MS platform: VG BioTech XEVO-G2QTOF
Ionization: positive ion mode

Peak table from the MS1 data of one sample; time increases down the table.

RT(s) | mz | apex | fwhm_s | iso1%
757 | 235.181 | 1.8e2 | 5 | -
757 | 139.914 | 1.5e2 | 10 | -
758 | 225.167 | 7.3e2 | 12 | -
758 | 122.924 | 2.4e2 | 7 | -
758 | 277.105 | 1.9e2 | 3 | -
759 | 365.170 | 2.1e2 | 6 | -
759 | 353.208 | 2.0e2 | 8 | -
759 | 111.092 | 1.8e2 | 6 | -
759 | 198.145 | 1.7e2 | 5 | -
759 | 541.214 | 1.6e2 | 7 | -
759 | 191.957 | 1.4e2 | 6 | -
759 | 86.079 | 1.2e2 | 6 | -
759 | 525.229 | 3.3e2 | 10 | -
761 | 111.020 | 3.9e2 | 3 | -
761 | 919.712 | 3.1e2 | 5 | -
761 | 184.132 | 2.8e2 | 8 | -
761 | 102.091 | 2.0e2 | 6 | -
761 | 353.213 | 1.5e2 | 6 | -
762 | 383.184 | 1.7e2 | 4 | -
762 | 381.163 | 1.4e2 | 7 | -
762 | 331.151 | 1.4e2 | 4 | -
763 | 158.117 | 4.2e2 | 11 | -
763 | 525.224 | 3.1e2 | 8 | -
763 | 921.718 | 1.4e2 | 3 | -
763 | 337.211 | 1.3e2 | 4 | -
763 | 231.102 | 2.5e2 | 7 | -
763 | 70.064 | 1.6e2 | 7 | -
763 | 607.291 | 1.5e2 | 4 | -
763 | 103.956 | 1.5e2 | 8 | -
763 | 919.728 | 1.2e2 | 3 | -
764 | 184.128 | 2.5e2 | 4 | -
764 | 198.149 | 1.6e2 | 3 | -
764 | 353.206 | 2.0e2 | 3 | -
765 | 124.086 | 4.7e2 | 10 | -
765 | 526.230 | 1.3e2 | 3 | -
765 | 279.099 | 1.3e2 | 6 | -
766 | 367.189 | 2.2e2 | 4 | -
766 | 240.162 | 1.9e2 | 5 | -
767 | 130.050 | 7.0e2 | 4 | -
767 | 163.038 | 6.7e2 | 7 | -
767 | 145.953 | 6.5e2 | 4 | -
767 | 141.957 | 4.3e2 | 9 | -
767 | 127.038 | 3.8e2 | 6 | -
770 | 158.985 | 3.7e2 | 6 | -
770 | 132.530 | 2.5e2 | 6 | -
770 | 143.977 | 1.3e2 | 5 | -
770 | 169.085 | 4.4e2 | 7 | -
770 | 115.965 | 4.4e2 | 5 | -
770 | 153.958 | 2.1e2 | 6 | -
770 | 102.032 | 1.3e2 | 7 | -
770 | 153.994 | 1.3e2 | 5 | -
771 | 131.531 | 3.2e2 | 6 | -
771 | 137.963 | 3.0e2 | 4 | -
771 | 169.974 | 2.8e2 | 5 | -
771 | 145.951 | 2.3e2 | 2 | -
771 | 117.958 | 1.8e2 | 5 | -
771 | 741.202 | 1.6e2 | 2 | -
771 | 166.984 | 1.3e2 | 4 | -
771 | 178.991 | 5.4e2 | 6 | -
771 | 124.955 | 1.6e2 | 5 | -
772 | 130.007 | 7.1e2 | 4 | -
772 | 130.963 | 2.6e2 | 3 | -
772 | 151.979 | 1.8e2 | 3 | -
772 | 144.987 | 1.3e2 | 3 | -
772 | 126.971 | 7.3e2 | 4 | -
772 | 181.982 | 2.3e2 | 2 | -
772 | 108.959 | 1.7e2 | 2 | -
772 | 236.949 | 1.4e2 | 2 | -
772 | 137.984 | 1.3e2 | 4 | -
773 | 167.998 | 6.1e2 | 5 | -
773 | 149.987 | 4.4e2 | 4 | -
773 | 102.010 | 2.6e2 | 3 | -
773 | 125.963 | 2.4e2 | 2 | -
773 | 166.955 | 1.3e2 | 2 | -
773 | 169.978 | 3.4e2 | 2 | -
773 | 176.952 | 3.7e2 | 2 | -
774 | 174.956 | 7.3e2 | 2 | -
774 | 140.950 | 4.1e2 | 3 | -
774 | 172.955 | 5.8e2 | 2 | -
774 | 241.881 | 2.7e2 | 1 | -
774 | 146.983 | 1.6e2 | 2 | -
774 | 229.933 | 2.7e2 | 3 | -
774 | 258.910 | 2.2e2 | 4 | -
775 | 183.959 | 1.7e2 | 1 | -
775 | 341.817 | 1.5e2 | 1 | -
775 | 279.097 | 1.4e2 | 1 | -
775 | 160.982 | 3.0e2 | 2 | -
775 | 201.978 | 2.5e2 | 2 | -
775 | 253.905 | 2.3e2 | 3 | -
775 | 356.838 | 1.9e2 | 2 | -
775 | 201.936 | 1.6e2 | 2 | -
775 | 256.917 | 6.7e2 | 2 | -
775 | 258.887 | 3.3e2 | 4 | -
775 | 160.980 | 2.6e2 | 2 | -
775 | 283.915 | 2.3e2 | 3 | -
775 | 161.981 | 2.3e2 | 2 | -
775 | 258.915 | 2.1e2 | 5 | -
775 | 256.915 | 6.1e2 | 2 | -
775 | 165.982 | 5.6e2 | 12 | -
775 | 284.909 | 5.4e2 | 3 | -
775 | 313.812 | 1.6e2 | 1 | -
776 | 144.983 | 4.0e2 | 7 | -
776 | 286.908 | 1.9e2 | 5 | -
776 | 249.908 | 2.1e2 | 2 | -
776 | 130.007 | 7.2e2 | 6 | -
776 | 254.907 | 2.5e2 | 4 | -
776 | 255.920 | 1.8e2 | 2 | -
776 | 183.973 | 1.6e2 | 5 | -
776 | 108.960 | 1.4e2 | 4 | -
776 | 153.958 | 1.3e2 | 4 | -
776 | 341.804 | 1.2e2 | 2 | -
776 | 280.917 | 1.2e2 | 7 | -
776 | 165.984 | 6.8e2 | 5 | -
776 | 254.914 | 4.2e2 | 6 | -
776 | 213.888 | 2.1e2 | 8 | -
776 | 280.913 | 1.3e2 | 4 | -
777 | 143.037 | 4.0e2 | 11 | -
777 | 102.013 | 3.6e2 | 8 | -
777 | 111.521 | 3.0e2 | 4 | -
777 | 242.877 | 2.0e2 | 3 | -
777 | 113.018 | 1.9e2 | 8 | -
777 | 242.984 | 1.8e2 | 9 | -
777 | 195.993 | 5.7e2 | 10 | -
777 | 125.964 | 2.2e2 | 7 | -
779 | 169.976 | 8.0e2 | 11 | -
779 | 109.022 | 3.2e2 | 4 | -
779 | 137.962 | 2.7e2 | 4 | -
779 | 140.993 | 2.3e2 | 5 | -
779 | 202.955 | 2.0e2 | 6 | -
779 | 199.028 | 1.7e2 | 6 | -
779 | 181.976 | 1.4e2 | 12 | -
779 | 239.892 | 1.4e2 | 4 | -
779 | 187.959 | 1.4e2 | 6 | -
780 | 154.966 | 5.0e2 | 14 | -
780 | 186.981 | 3.7e2 | 10 | -
780 | 98.511 | 3.2e2 | 15 | -
781 | 172.956 | 2.6e2 | 6 | -
781 | 111.982 | 2.5e2 | 6 | -
781 | 234.952 | 1.9e2 | 6 | -
781 | 127.969 | 1.8e2 | 9 | -
781 | 140.950 | 2.0e2 | 8 | -
781 | 165.979 | 2.0e2 | 5 | -
781 | 147.933 | 1.7e2 | 7 | -
781 | 140.997 | 1.2e2 | 10 | -
781 | 196.995 | 1.2e2 | 10 | -
782 | 110.520 | 3.8e2 | 8 | -
782 | 169.964 | 3.1e2 | 10 | -
782 | 223.992 | 2.2e2 | 7 | -
782 | 90.007 | 1.9e2 | 7 | -
782 | 152.994 | 1.2e2 | 8 | -
783 | 139.983 | 1.5e2 | 5 | -
783 | 142.956 | 1.7e2 | 7 | -
783 | 258.890 | 1.6e2 | 7 | -
784 | 202.950 | 2.9e2 | 19 | -
784 | 180.990 | 2.3e2 | 8 | -
785 | 193.931 | 2.6e2 | 6 | -
785 | 143.958 | 2.4e2 | 10 | -
785 | 130.010 | 2.1e2 | 7 | -
785 | 147.971 | 1.9e2 | 10 | -
787 | 169.979 | 4.8e2 | 8 | -
787 | 159.963 | 4.8e2 | 7 | -
787 | 111.966 | 1.3e2 | 5 | -
787 | 115.961 | 1.2e2 | 5 | -
787 | 199.988 | 4.3e2 | 21 | -
787 | 110.518 | 2.7e2 | 15 | -
787 | 143.960 | 2.4e2 | 6 | -
787 | 236.938 | 1.9e2 | 7 | -
787 | 97.971 | 1.9e2 | 4 | -
788 | 139.962 | 4.4e2 | 17 | -
788 | 90.508 | 3.1e2 | 3 | -
788 | 126.968 | 3.1e2 | 5 | -
788 | 140.956 | 1.4e2 | 3 | -
789 | 155.969 | 1.6e2 | 8 | -
790 | 156.964 | 4.3e2 | 16 | -
790 | 258.885 | 2.3e2 | 5 | -
790 | 111.983 | 2.0e2 | 18 | -
790 | 210.922 | 1.4e2 | 7 | -
791 | 287.892 | 2.0e2 | 6 | -
791 | 137.986 | 1.5e2 | 6 | -
791 | 131.969 | 1.8e2 | 2 | -
792 | 234.945 | 2.5e2 | 5 | -
792 | 303.886 | 1.6e2 | 5 | -
792 | 183.965 | 1.3e2 | 5 | -
793 | 96.960 | 3.5e2 | 11 | -
793 | 137.968 | 1.3e2 | 5 | -
795 | 112.955 | 2.2e2 | 16 | -
795 | 172.993 | 1.5e2 | 9 | -
795 | 156.966 | 3.7e2 | 8 | -
795 | 236.940 | 2.0e2 | 5 | -
795 | 172.951 | 1.6e2 | 9 | -
795 | 147.974 | 1.3e2 | 5 | -
795 | 276.899 | 1.3e2 | 7 | -
796 | 163.935 | 1.4e2 | 6 | -
796 | 111.523 | 1.3e2 | 5 | -
796 | 169.963 | 1.3e2 | 5 | -
796 | 143.956 | 3.0e2 | 7 | -
796 | 193.926 | 2.0e2 | 6 | -
796 | 275.886 | 1.2e2 | 5 | -
797 | 159.965 | 5.8e2 | 24 | -
798 | 126.956 | 1.9e2 | 2 | -
